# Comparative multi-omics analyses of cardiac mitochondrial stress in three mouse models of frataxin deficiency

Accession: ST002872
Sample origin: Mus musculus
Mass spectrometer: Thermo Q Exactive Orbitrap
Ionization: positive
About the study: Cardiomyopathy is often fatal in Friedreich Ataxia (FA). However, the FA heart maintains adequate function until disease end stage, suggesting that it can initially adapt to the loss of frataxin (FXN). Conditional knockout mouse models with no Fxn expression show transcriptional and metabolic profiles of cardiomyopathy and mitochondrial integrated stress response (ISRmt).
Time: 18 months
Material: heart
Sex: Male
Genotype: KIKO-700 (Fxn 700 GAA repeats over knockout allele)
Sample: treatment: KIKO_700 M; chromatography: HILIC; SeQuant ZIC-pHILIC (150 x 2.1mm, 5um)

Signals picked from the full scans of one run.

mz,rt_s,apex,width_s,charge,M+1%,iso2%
269.103,438,6.4e4,11,-,-,-
291.087,438,5.5e4,6,-,-,-
118.097,438,4.8e4,10,-,-,-
145.097,438,4.1e4,14,-,-,-
118.099,438,4.0e4,12,-,-,-
203.103,438,3.9e4,10,-,-,-
140.071,438,3.6e4,9,-,-,-
816.208,438,3.5e4,9,-,-,-
293.117,438,3.2e4,6,-,-,-
411.057,438,3.0e4,19,-,-,-
313.052,439,2.4e5,24,-,-,-
309.042,439,1.1e5,14,-,-,-
581.133,439,1.1e5,17,-,-,-
178.134,439,8.3e4,33,-,-,-
292.067,439,7.7e4,19,-,-,-
155.118,439,4.7e4,53,-,-,-
333.167,439,4.3e4,12,-,-,-
482.174,439,4.0e4,9,-,-,-
479.156,439,3.9e4,13,-,-,-
248.170,440,1.1e5,72,-,-,-
207.081,440,7.0e4,24,-,-,-
134.106,440,6.8e4,14,-,-,-
90.066,440,6.7e4,13,-,-,-
759.222,440,4.9e4,29,-,-,-
382.147,440,4.8e4,9,-,-,-
401.153,440,3.7e4,7,-,-,-
420.332,440,3.0e4,33,-,-,-
373.182,440,3.0e4,6,-,-,-
249.147,442,2.4e5,8,-,-,-
270.131,442,2.1e5,14,-,-,-
132.097,442,1.2e5,10,-,-,-
132.107,442,1.2e5,15,-,-,-
85.028,442,1.0e5,9,-,-,-
400.183,442,9.9e4,10,-,-,-
189.076,442,6.7e4,9,-,-,-
117.102,442,5.0e4,78,-,-,-
200.997,442,3.4e4,14,-,-,-
327.141,443,3.8e5,18,-,-,-
520.133,443,6.6e4,11,-,-,-
196.081,443,6.4e4,9,-,-,-
504.155,443,5.8e4,10,-,-,-
263.032,443,5.5e4,37,-,-,-
174.124,443,4.3e4,13,-,-,-
293.128,443,3.5e4,11,-,-,-
313.043,443,2.9e4,12,-,-,-
133.072,444,3.9e5,15,-,-,-
255.119,444,2.1e5,14,1,13,15
132.097,444,1.4e5,10,-,-,-
132.108,444,8.6e4,9,-,-,-
156.051,444,7.7e4,11,-,-,-
213.160,444,5.2e4,104,-,-,-
132.110,444,5.2e4,9,-,-,-
83.057,444,4.2e4,10,-,-,-
134.109,444,3.5e4,6,-,-,-
196.004,444,2.8e4,33,-,-,-
174.132,444,2.7e4,11,-,-,-
430.157,445,2.9e5,13,1,23,-
293.079,445,2.0e5,12,-,-,-
271.097,445,1.6e5,13,-,-,-
277.101,445,1.4e5,13,-,-,-
248.167,445,1.2e5,9,-,-,-
248.128,445,8.3e4,10,-,-,-
342.170,445,6.4e4,9,-,-,-
287.119,445,4.0e4,6,-,-,-
241.166,445,2.9e4,17,-,-,-
142.061,445,2.7e4,25,-,-,-
294.155,447,4.0e5,21,1,13,-
171.028,447,2.0e5,13,-,-,-
132.106,447,1.1e5,15,-,-,-
125.107,447,9.3e4,87,-,-,-
162.076,447,7.7e4,17,-,-,-
144.077,447,7.2e4,14,-,-,-
161.092,447,5.2e4,15,-,-,-
364.152,447,4.6e4,6,-,-,-
394.064,447,3.9e4,9,-,-,-
730.167,447,3.1e4,10,-,-,-
164.144,448,4.4e4,68,-,-,-
181.020,448,3.8e4,20,-,-,-
177.125,448,3.6e4,10,-,-,-
272.067,448,3.5e4,14,-,-,-
266.124,448,3.4e4,15,-,-,-
236.074,448,3.2e4,12,-,-,-
231.040,448,3.2e4,8,-,-,-
171.138,448,3.0e4,67,-,-,-
198.110,448,3.0e4,10,-,-,-
185.065,449,3.1e5,19,-,-,-
212.104,449,1.5e5,12,-,-,-
276.144,449,1.2e5,21,-,-,-
146.019,449,9.9e4,41,-,-,-
334.055,449,6.3e4,14,-,-,-
318.078,449,4.8e4,12,-,-,-
292.044,449,2.9e4,10,-,-,-
183.033,449,2.7e4,57,-,-,-
304.008,450,5.6e4,14,-,-,-
316.137,452,3.8e4,19,-,-,-
191.139,452,3.1e4,13,-,-,-
294.228,452,2.8e4,21,-,-,-
136.049,452,2.7e4,27,-,-,-
171.077,453,1.7e5,17,-,-,-
212.128,453,1.1e5,22,-,-,-
178.086,453,6.2e4,16,-,-,-
364.017,453,5.7e4,17,-,-,-
145.072,453,4.9e4,14,-,-,-
201.039,453,3.7e4,16,-,-,-
254.996,453,3.6e4,32,-,-,-
197.009,453,3.4e4,14,-,-,-
114.070,453,3.4e4,35,-,-,-
241.167,453,3.3e4,17,-,-,-
217.097,454,3.0e5,16,1,19,-
206.028,454,1.8e5,32,-,-,-
128.954,454,1.7e5,21,-,-,-
247.004,454,1.5e5,17,-,-,-
239.019,454,7.8e4,32,-,-,-
144.982,454,6.4e4,79,-,-,-
379.994,454,6.1e4,17,-,-,-
329.007,454,5.4e4,16,-,-,-
211.996,454,4.8e4,14,-,-,-
245.186,454,4.5e4,13,-,-,-
220.971,454,4.3e4,16,-,-,-
96.064,454,3.7e4,83,-,-,-
288.032,454,3.6e4,9,-,-,-
344.985,454,3.3e4,16,-,-,-
338.968,454,3.1e4,19,-,-,-
404.993,454,3.1e4,10,-,-,-
262.982,456,2.2e5,16,-,-,-
339.018,456,1.1e5,44,-,-,-
297.007,456,5.6e4,32,-,-,-
297.991,456,4.6e4,32,-,-,-
322.006,456,3.7e4,16,-,-,-
263.137,456,3.3e4,30,-,-,-
151.087,457,6.6e4,41,-,-,-
100.039,457,4.4e4,74,-,-,-
146.981,457,3.6e4,72,-,-,-
174.113,458,5.4e4,27,-,-,-
144.081,460,1.4e5,27,-,-,-
462.191,460,3.6e4,16,-,-,-
130.123,460,3.1e4,54,-,-,-
193.002,460,3.0e4,47,-,-,-
130.061,460,3.0e4,36,-,-,-
196.108,461,1.7e5,19,-,-,-
250.054,461,7.1e4,15,-,-,-
227.139,461,6.0e4,42,-,-,-
123.092,461,5.9e4,47,-,-,-
192.102,461,5.9e4,14,-,-,-
259.102,461,4.4e4,12,-,-,-
291.030,461,3.3e4,13,-,-,-
133.076,461,2.8e4,25,-,-,-
266.031,462,1.0e5,14,-,-,-
229.139,462,6.1e4,6,-,-,-
307.008,462,4.6e4,15,-,-,-
309.070,462,3.2e4,19,-,-,-
229.174,462,3.2e4,21,-,-,-
610.185,462,3.1e4,73,-,-,-
287.088,464,6.2e4,15,-,-,-
365.128,464,4.9e4,13,-,-,-
132.081,464,4.7e4,13,-,-,-
383.088,464,4.0e4,15,-,-,-
366.074,464,3.2e4,17,-,-,-
209.079,464,3.0e4,30,-,-,-
292.176,465,2.5e5,12,1,15,-
303.065,465,1.3e5,17,-,-,-
127.050,465,6.9e4,32,-,-,-
160.037,465,6.7e4,14,-,-,-
227.223,465,4.6e4,69,-,-,-
299.119,465,4.6e4,10,-,-,-
149.019,465,4.3e4,14,-,-,-
247.067,465,3.6e4,18,-,-,-
251.185,465,3.6e4,89,-,-,-
153.139,465,3.2e4,64,-,-,-
194.103,466,3.8e5,13,1,9,-
302.146,466,2.2e5,13,1,12,-
176.092,466,1.8e5,14,-,-,-
138.092,466,1.1e5,27,-,-,-
230.140,466,1.0e5,67,-,-,-
172.120,466,5.8e4,42,-,-,-
342.061,466,5.5e4,14,-,-,-
304.070,466,5.3e4,18,-,-,-
150.092,466,4.9e4,23,-,-,-
328.114,466,3.6e4,15,-,-,-
146.060,467,2.2e5,15,-,-,-
249.061,467,1.3e5,18,-,-,-
487.179,467,1.1e5,9,-,-,-
118.065,467,9.2e4,15,-,-,-
159.092,467,9.0e4,14,-,-,-
158.081,467,8.2e4,18,-,-,-
170.060,467,6.1e4,15,-,-,-
180.102,467,5.6e4,28,-,-,-
509.161,467,5.2e4,6,-,-,-
270.009,467,5.2e4,15,-,-,-
117.066,467,4.6e4,85,-,-,-
325.047,467,3.8e4,18,-,-,-
164.107,467,3.3e4,32,-,-,-
148.133,467,3.3e4,19,-,-,-
160.076,467,2.8e4,21,-,-,-
181.097,467,2.7e4,63,-,-,-
220.118,469,3.5e5,15,1,10,-
104.053,469,2.5e5,14,-,-,-
282.049,469,1.3e5,12,-,-,-
270.059,469,1.3e5,15,-,-,-
367.144,469,7.3e4,10,-,-,-
